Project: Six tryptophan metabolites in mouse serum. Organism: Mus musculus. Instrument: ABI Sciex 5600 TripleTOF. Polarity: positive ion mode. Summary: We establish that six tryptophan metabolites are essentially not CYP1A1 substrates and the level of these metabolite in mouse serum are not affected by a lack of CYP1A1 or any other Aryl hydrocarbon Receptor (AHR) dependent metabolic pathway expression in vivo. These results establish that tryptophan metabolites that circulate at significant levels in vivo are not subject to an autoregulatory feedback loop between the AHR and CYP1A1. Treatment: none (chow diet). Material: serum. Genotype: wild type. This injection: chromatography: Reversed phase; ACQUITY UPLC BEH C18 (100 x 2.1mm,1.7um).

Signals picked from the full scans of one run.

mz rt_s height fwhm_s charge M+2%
55.9337 666 1.1e2 36 - -
392.2269 668 9.2e2 16 - -
977.4893 668 6.6e2 13 - -
420.2552 668 6.2e2 16 - -
337.2517 668 6.1e2 18 - -
395.1665 668 3.8e2 13 - -
358.1939 668 2.2e2 21 - -
229.1426 671 9.8e2 13 - -
574.2162 671 4.4e2 13 - -
285.1081 671 4.1e2 18 - -
217.1055 671 2.7e2 26 - -
453.1690 671 2.7e2 18 - -
373.2220 671 2.5e2 21 - -
321.1680 671 1.9e2 23 - -
162.0753 671 1.9e2 119 - -
275.1271 671 1.7e2 16 - -
239.0870 671 1.5e2 41 - -
277.1406 673 1.0e3 13 - -
428.1124 673 3.9e2 16 1 -
237.1479 673 3.7e2 31 - -
209.1158 673 2.7e2 18 - -
269.1355 673 2.6e2 28 - -
413.1521 673 2.1e2 18 - -
190.9316 673 1.3e2 31 - -
404.2310 673 9.1e1 23 - -
283.1504 676 5.1e2 26 - -
828.5455 676 5.1e2 21 - -
266.1722 676 4.1e2 28 - -
419.1627 676 3.4e2 23 - -
425.1660 676 2.9e2 13 - -
233.1145 676 2.1e2 34 - -
520.3457 676 2.0e2 23 - -
255.1570 676 1.7e2 16 - -
149.0228 679 1.8e2 28 - -
370.3570 679 1.4e2 18 - -
89.9391 679 1.4e2 75 - -
355.1723 681 3.2e2 16 - -
261.1087 681 3.0e2 18 - -
331.2622 681 2.7e2 28 - -
427.1619 681 2.7e2 16 - -
208.9433 681 1.3e2 23 - -
236.9390 681 1.1e2 26 - -
309.1673 684 7.9e2 16 - -
158.9603 684 7.3e2 88 - -
353.1916 684 2.7e2 23 - -
301.1422 684 2.1e2 26 - -
275.1814 684 1.8e2 10 - -
492.2866 684 1.5e2 13 - -
123.0804 684 8.5e1 13 - -
482.2889 686 5.0e2 10 - -
96.9600 686 2.8e2 91 - -
621.2967 686 2.1e2 23 - -
269.1731 689 1.4e2 18 - -
353.2460 692 1.1e3 10 - -
309.2059 692 1.6e2 21 - -
375.2784 694 4.3e2 16 - -
433.2804 694 3.7e2 13 - -
550.2354 694 2.1e2 18 - -
257.1739 697 1.3e3 10 - -
441.2078 697 7.7e2 10 - -
473.3227 697 5.6e2 16 - -
409.1819 697 1.7e2 18 - -
285.1286 699 2.5e2 10 - -
667.4157 699 2.1e2 18 - -
186.9549 699 1.9e2 16 - -
138.9779 699 1.4e2 23 - -
383.2013 702 6.7e2 21 - -
552.3255 702 2.5e2 13 - -
195.1003 702 1.2e2 26 - -
268.1872 705 6.6e2 13 - -
211.1680 705 4.5e2 10 - -
193.1571 705 2.9e2 18 - -
760.5758 705 2.6e2 16 - -
175.1472 705 2.0e2 16 - -
355.2073 707 1.1e3 10 - -
526.2940 707 3.0e2 28 - -
378.1835 707 2.2e2 26 - -
122.9632 707 1.3e2 26 - -
406.2424 710 9.8e2 8 - -
429.2600 710 9.3e2 16 - -
313.1878 710 7.9e2 13 - -
333.1649 710 6.8e2 10 - -
389.2668 710 6.6e2 10 - -
158.1530 710 6.5e2 16 - -
185.1155 710 4.2e2 16 - -
799.5026 710 3.1e2 16 - -
488.3008 710 2.5e2 26 - -
251.1244 712 1.1e3 13 - -
411.2464 712 4.0e2 13 - -
539.2737 712 3.8e2 18 - -
433.2573 712 3.3e2 16 - -
211.1331 712 2.7e2 39 - -
657.2330 712 2.6e2 16 - -
253.1418 712 2.2e2 18 - -
117.9338 712 1.8e2 65 - -
115.9624 712 9.1e1 21 - -
277.1412 715 1.2e3 18 - -
255.1583 715 9.1e2 8 - -
237.1471 715 8.7e2 13 - -
279.1557 718 8.2e2 10 - -
130.9655 718 4.4e2 83 - -
455.2670 718 2.6e2 21 - -
557.2863 718 2.5e2 16 - -
367.2069 718 1.3e2 18 - -
337.1994 720 5.5e2 13 - -
970.5782 720 2.2e2 31 - -
225.1469 720 2.0e2 16 - -
621.3000 720 1.6e2 23 - -
621.3807 723 2.3e2 18 - -
375.2106 723 1.5e2 18 - -
281.1718 725 1.1e3 13 - -
261.1462 725 6.8e2 16 - -
221.1532 725 4.5e2 13 - -
369.1867 725 3.5e2 21 - -
730.5259 725 3.1e2 18 - -
335.1262 728 3.3e2 13 - -
467.2232 728 3.2e2 21 - -
264.1578 728 2.4e2 23 - -
140.0672 728 1.9e2 78 - -
85.9404 728 1.0e2 18 - -
98.0000 728 1.0e2 18 - -
534.3145 730 9.3e2 13 - -
377.2289 730 4.8e2 13 - -
401.2221 730 2.8e2 16 - -
313.1459 730 2.6e2 18 - -
569.3437 730 1.9e2 31 - -
320.1662 730 1.8e2 23 - -
369.2251 730 1.7e2 31 - -
386.2878 733 3.9e2 16 - -
805.5471 733 3.4e2 16 - -
366.1367 733 2.6e2 62 - -
100.9556 733 1.2e2 13 - -
323.1824 736 8.8e2 18 - -
397.2183 738 1.2e3 13 1 -
229.1424 738 8.5e2 18 - -
113.0589 738 1.5e2 21 - -
365.1942 741 5.1e2 16 - -
149.0231 741 5.0e2 13 - -
392.2279 741 4.4e2 18 - -
291.1556 741 3.0e2 70 - -
436.2539 743 6.6e2 8 - -
500.2741 743 5.4e2 23 - -
497.2714 743 4.3e2 16 - -
481.2373 743 3.5e2 13 - -
333.2032 743 3.3e2 18 - -
814.5212 743 3.2e2 16 - -
360.1761 743 2.8e2 49 - -
813.5127 743 2.8e2 23 - -
226.1806 743 2.7e2 73 - -
209.1529 743 2.4e2 47 - -
558.3159 746 1.3e3 16 - -
517.3293 746 8.4e2 21 - -
289.2514 746 4.2e2 49 - -
578.3437 746 3.4e2 21 - -
249.1850 746 2.9e2 13 - -
309.2012 746 2.8e2 47 - -
643.2819 746 2.6e2 18 - -
335.1817 746 2.4e2 18 - -
55.0077 746 2.0e2 98 - -
108.0803 746 1.8e2 49 - -
193.1588 746 1.7e2 36 - -
236.1626 746 1.6e2 26 - -
375.2873 749 1.0e3 10 - -
558.3117 749 8.4e2 28 - -
415.2326 751 1.2e3 13 - -
469.3285 751 1.2e3 10 - -
387.1788 751 9.6e2 10 - -
518.3209 751 5.3e2 26 - -
351.2132 751 3.6e2 44 - -
237.1845 751 2.2e2 36 - -
366.1941 751 1.9e2 21 - -
432.2442 754 7.6e2 26 - -
415.3199 754 5.5e2 21 - -
544.2640 754 5.1e2 36 - -
447.2559 754 3.9e2 8 - -
511.2839 754 3.2e2 23 - -
393.2942 754 2.4e2 28 - -
476.2754 754 2.3e2 36 - -
143.9581 754 1.8e2 65 - -
277.1784 756 1.3e3 10 - -
281.1721 756 1.0e3 16 - -
534.3164 756 1.0e3 34 1 -
377.2292 756 7.7e2 23 - -
353.2284 756 7.1e2 23 - -
331.2621 756 6.8e2 41 - -
835.6556 756 6.1e2 28 - -
365.1813 756 4.9e2 26 - -
223.1684 756 4.0e2 28 - -
351.2168 756 4.0e2 41 - -
378.1865 756 3.0e2 57 - -
556.2212 756 2.8e2 18 - -
393.2274 756 2.4e2 21 - -
486.2391 756 2.3e2 18 - -
295.1536 759 1.7e2 18 - -
455.3127 762 8.4e2 16 - -
389.2559 762 7.7e2 16 - -
362.2532 762 6.3e2 10 - -
441.3342 762 4.2e2 13 - -
524.8337 762 4.1e2 18 - -
283.1880 762 3.8e2 18 - -
